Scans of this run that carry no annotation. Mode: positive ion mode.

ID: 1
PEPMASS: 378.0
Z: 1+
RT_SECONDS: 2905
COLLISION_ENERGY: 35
mass       height
=====================
309.9      999

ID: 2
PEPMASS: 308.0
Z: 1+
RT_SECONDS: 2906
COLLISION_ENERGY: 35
mass       height
=====================
280.0      999
244.0      892
265.9      536
202.1      299
245.0      132
209.1      93
175.0      92
208.1      71
180.1      30

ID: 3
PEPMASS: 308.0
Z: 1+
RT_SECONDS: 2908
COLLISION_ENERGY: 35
mass       height
=====================
280.0      999
244.1      875
266.0      521
202.0      272
245.1      126
209.1      92
175.0      83
208.1      77
180.1      37

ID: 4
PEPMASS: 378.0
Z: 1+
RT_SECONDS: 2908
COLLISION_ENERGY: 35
mass       height
=====================
309.9      999

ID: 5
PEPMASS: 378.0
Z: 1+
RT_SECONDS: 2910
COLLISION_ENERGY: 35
mass       height
=====================
309.9      999

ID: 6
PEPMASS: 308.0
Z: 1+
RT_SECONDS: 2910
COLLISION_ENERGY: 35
mass       height
=====================
280.0      999
244.0      914
266.0      570
202.1      307
245.1      130
209.1      97
208.1      83
175.0      82
180.2      37
238.0      32

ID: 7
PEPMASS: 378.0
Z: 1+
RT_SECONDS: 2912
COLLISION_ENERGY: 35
mass       height
=====================
310.0      999

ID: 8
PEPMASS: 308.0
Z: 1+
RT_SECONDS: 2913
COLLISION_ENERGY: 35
mass       height
=====================
280.0      999
244.1      878
266.0      556
202.1      292
245.2      129
209.1      101
175.1      85
208.1      76
180.2      35
238.1      32

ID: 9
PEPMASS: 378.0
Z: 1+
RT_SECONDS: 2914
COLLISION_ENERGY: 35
mass       height
=====================
310.0      999

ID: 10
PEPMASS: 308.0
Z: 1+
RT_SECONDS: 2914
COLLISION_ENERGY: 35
mass       height
=====================
280.0      999
244.0      873
266.0      533
202.0      292
245.0      121
209.1      97
175.0      92
208.1      74
238.0      33
180.1      31

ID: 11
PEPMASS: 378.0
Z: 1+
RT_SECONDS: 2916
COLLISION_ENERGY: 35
mass       height
=====================
310.0      999

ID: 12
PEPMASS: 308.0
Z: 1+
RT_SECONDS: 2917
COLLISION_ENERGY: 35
mass       height
=====================
280.0      999
244.1      871
265.9      565
202.0      283
245.1      115
209.2      93
175.0      88
208.1      83
180.1      37

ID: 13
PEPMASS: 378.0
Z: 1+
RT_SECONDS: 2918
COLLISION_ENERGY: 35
mass       height
=====================
310.0      999

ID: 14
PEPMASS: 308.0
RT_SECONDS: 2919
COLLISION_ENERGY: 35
mass       height
=====================
280.0      999
244.0      881
266.0      531
202.1      296
245.1      118
175.0      94
209.1      92
208.1      71
180.0      42

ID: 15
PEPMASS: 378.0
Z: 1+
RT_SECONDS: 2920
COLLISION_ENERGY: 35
mass       height
=====================
310.0      999

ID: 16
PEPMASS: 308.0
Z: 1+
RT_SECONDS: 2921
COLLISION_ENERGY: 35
mass       height
=====================
280.0      999
244.0      907
266.0      556
202.0      271
245.0      127
209.1      102
175.1      90
208.1      86
180.1      33
238.0      30

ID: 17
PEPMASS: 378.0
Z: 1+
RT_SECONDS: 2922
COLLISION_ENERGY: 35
mass       height
=====================
310.0      999

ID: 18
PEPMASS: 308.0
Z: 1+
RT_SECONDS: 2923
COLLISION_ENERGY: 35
mass       height
=====================
280.0      999
244.0      851
265.9      510
202.1      284
245.1      131
209.2      98
175.1      94
208.1      83

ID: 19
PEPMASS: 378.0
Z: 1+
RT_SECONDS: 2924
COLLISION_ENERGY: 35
mass       height
=====================
310.0      999

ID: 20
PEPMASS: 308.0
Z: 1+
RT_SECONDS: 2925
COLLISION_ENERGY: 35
mass       height
=====================
280.0      999
244.1      864
266.0      538
202.0      294
245.1      128
209.2      92
175.1      86
208.1      73
238.0      30

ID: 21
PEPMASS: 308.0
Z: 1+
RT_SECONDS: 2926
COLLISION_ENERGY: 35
mass       height
=====================
280.0      999
244.1      916
266.1      546
202.0      275
245.1      126
209.1      98
175.0      92
208.1      79
180.1      40
238.0      32

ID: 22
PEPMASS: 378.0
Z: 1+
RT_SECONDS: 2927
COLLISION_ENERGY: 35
mass       height
=====================
310.0      999

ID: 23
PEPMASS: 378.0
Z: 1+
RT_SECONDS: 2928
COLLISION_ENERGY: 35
mass       height
=====================
310.0      999

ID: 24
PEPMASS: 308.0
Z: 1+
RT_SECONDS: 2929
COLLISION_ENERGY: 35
mass       height
=====================
280.0      999
244.1      883
266.0      524
202.0      294
245.1      124
209.1      86
175.0      86
208.1      80
180.1      34

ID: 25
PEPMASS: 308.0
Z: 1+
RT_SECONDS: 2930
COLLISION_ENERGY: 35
mass       height
=====================
280.0      999
244.0      896
266.0      539
202.0      290
245.0      124
175.0      90
209.2      88
208.1      79
180.1      34
238.0      32

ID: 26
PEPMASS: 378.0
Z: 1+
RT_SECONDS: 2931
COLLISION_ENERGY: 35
mass       height
=====================
309.9      999

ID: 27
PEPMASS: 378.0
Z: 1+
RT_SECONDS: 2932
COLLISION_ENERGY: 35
mass       height
=====================
310.0      999

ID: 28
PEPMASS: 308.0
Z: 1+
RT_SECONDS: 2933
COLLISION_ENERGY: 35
mass       height
=====================
280.0      999
244.0      816
265.9      531
202.0      279
245.1      117
175.0      92
209.1      88
208.1      64
180.1      31

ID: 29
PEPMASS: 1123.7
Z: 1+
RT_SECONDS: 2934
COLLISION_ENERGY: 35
mass       height
=====================
1065.6     999
1105.6     233
994.6      74
1037.7     37
1066.7     31
1095.7     31

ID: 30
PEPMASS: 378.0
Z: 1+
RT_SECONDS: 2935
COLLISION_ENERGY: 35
mass       height
=====================
310.0      999

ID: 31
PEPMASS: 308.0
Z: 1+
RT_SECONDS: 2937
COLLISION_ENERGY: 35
mass       height
=====================
280.0      999
244.0      884
266.0      546
202.0      276
245.1      127
175.0      87
209.2      79
208.1      76
223.0      31

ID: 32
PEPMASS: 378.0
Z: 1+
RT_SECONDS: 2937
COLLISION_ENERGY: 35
mass       height
=====================
310.0      999

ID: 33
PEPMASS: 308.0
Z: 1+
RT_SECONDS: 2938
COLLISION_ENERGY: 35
mass       height
=====================
280.0      999
244.1      896
266.0      565
202.0      296
245.1      126
209.1      98
175.1      87
208.1      79
180.2      32
238.0      31

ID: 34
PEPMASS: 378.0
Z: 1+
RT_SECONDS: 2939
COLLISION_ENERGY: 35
mass       height
=====================
310.0      999

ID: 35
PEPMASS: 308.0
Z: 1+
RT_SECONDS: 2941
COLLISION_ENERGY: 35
mass       height
=====================
280.0      999
244.0      878
266.0      559
202.0      286
245.2      140
175.0      99
209.1      81
208.1      72
180.1      32

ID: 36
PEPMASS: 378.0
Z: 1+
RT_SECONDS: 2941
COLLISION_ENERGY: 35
mass       height
=====================
310.0      999

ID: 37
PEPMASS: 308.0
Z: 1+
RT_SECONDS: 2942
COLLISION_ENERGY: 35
mass       height
=====================
280.0      999
244.1      871
265.9      557
202.0      278
245.2      128
175.1      89
209.1      84
208.1      63
180.1      33

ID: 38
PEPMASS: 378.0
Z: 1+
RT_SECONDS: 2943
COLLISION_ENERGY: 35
mass       height
=====================
310.0      999

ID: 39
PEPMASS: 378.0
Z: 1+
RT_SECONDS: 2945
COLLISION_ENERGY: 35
mass       height
=====================
310.0      999

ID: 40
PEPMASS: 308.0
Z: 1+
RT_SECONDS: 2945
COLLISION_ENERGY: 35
mass       height
=====================
280.0      999
244.1      908
265.9      574
202.0      297
245.1      120
209.2      91
175.1      77
208.1      67
180.1      31
216.0      30

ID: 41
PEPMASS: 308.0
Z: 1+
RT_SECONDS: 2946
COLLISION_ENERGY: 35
mass       height
=====================
280.1      999
244.0      879
266.0      523
202.1      265
245.1      121
209.1      90
175.1      82
208.1      68

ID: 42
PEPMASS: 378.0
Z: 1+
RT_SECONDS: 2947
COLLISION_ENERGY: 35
mass       height
=====================
309.9      999

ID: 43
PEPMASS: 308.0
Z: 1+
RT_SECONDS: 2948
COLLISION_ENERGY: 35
mass       height
=====================
280.0      999
244.0      861
266.0      538
202.0      283
245.1      112
209.1      92
175.1      83
208.1      77
180.1      34
238.0      32

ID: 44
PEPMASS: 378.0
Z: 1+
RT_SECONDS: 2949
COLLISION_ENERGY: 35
mass       height
=====================
310.0      999

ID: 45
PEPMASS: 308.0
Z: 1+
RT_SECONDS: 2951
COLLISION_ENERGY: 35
mass       height
=====================
280.0      999
244.1      841
265.9      537
202.1      292
245.1      128
175.0      87
209.2      85
208.1      75
180.1      35

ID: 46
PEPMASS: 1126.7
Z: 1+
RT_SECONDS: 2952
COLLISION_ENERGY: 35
mass       height
=====================
1068.6     999
1067.6     843
1108.6     275
1107.6     189
1066.7     129
996.6      58
997.6      54
1098.7     40
1039.8     39
1040.7     39

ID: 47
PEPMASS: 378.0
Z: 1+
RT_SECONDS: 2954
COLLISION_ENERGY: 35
mass       height
=====================
310.0      999

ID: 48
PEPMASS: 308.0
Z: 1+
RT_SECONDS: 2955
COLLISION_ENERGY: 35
mass       height
=====================
280.0      999
244.0      876
266.0      564
202.0      265
245.1      117
175.0      83
209.1      82
208.1      72
180.1      37

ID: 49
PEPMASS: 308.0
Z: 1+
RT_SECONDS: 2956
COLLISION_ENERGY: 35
mass       height
=====================
280.0      999
244.1      891
265.9      526
202.0      280
245.1      123
209.1      96
175.0      83
208.1      71
180.1      36

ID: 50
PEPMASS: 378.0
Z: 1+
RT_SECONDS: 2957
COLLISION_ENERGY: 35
mass       height
=====================
310.0      999

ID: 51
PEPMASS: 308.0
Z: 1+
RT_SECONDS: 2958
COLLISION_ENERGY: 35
mass       height
=====================
280.0      999
244.1      912
266.0      528
202.0      290
245.1      125
175.0      88
209.1      87
208.1      77
238.0      32

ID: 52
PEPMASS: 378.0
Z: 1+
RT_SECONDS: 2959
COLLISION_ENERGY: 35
mass       height
=====================
310.0      999

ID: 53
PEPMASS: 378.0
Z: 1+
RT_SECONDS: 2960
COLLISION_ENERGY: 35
mass       height
=====================
310.0      999

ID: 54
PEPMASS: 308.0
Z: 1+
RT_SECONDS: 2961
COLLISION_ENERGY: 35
mass       height
=====================
280.0      999
244.1      872
266.0      530
202.1      267
245.1      119
209.2      83
208.1      77
175.0      72

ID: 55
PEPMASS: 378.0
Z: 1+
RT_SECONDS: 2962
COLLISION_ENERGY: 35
mass       height
=====================
310.0      999

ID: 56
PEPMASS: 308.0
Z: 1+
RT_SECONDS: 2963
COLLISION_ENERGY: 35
mass       height
=====================
280.0      999
244.1      823
265.9      509
202.0      263
245.1      119
175.0      92
209.2      76
208.1      69
238.0      33

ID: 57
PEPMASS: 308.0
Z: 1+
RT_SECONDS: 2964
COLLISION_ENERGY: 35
mass       height
=====================
280.0      999
244.0      873
266.0      542
202.0      283
245.0      113
209.2      92
175.1      79
208.1      74
238.1      33

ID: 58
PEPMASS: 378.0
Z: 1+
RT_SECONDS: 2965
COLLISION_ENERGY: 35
mass       height
=====================
310.0      999

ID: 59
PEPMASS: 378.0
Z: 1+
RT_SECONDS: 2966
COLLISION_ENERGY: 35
mass       height
=====================
310.0      999

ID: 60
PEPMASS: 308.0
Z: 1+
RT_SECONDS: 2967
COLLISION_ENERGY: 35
mass       height
=====================
280.0      999
244.1      861
265.9      518
202.0      289
245.1      117
209.2      93
208.1      82
175.0      70
180.1      31

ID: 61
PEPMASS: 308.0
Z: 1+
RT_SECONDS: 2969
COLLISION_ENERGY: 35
mass       height
=====================
280.0      999
244.0      872
266.0      526
202.1      281
245.1      118
175.0      99
209.1      91
208.1      77
180.1      37
238.0      31

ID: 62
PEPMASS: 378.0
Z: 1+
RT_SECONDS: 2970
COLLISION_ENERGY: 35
mass       height
=====================
310.0      999

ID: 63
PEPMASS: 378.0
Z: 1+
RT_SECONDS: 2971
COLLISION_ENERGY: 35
mass       height
=====================
310.0      999

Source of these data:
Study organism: Hevea brasiliensis
Acquired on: LTQ-FT (Thermo Fisher Scientific)
This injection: organism: Hevea brasiliensis; tissue: leaf; isolate: KDRI2022_MSR1_SSP002
Project: Hevea brasiliensis leaf metabolite analysis
Repository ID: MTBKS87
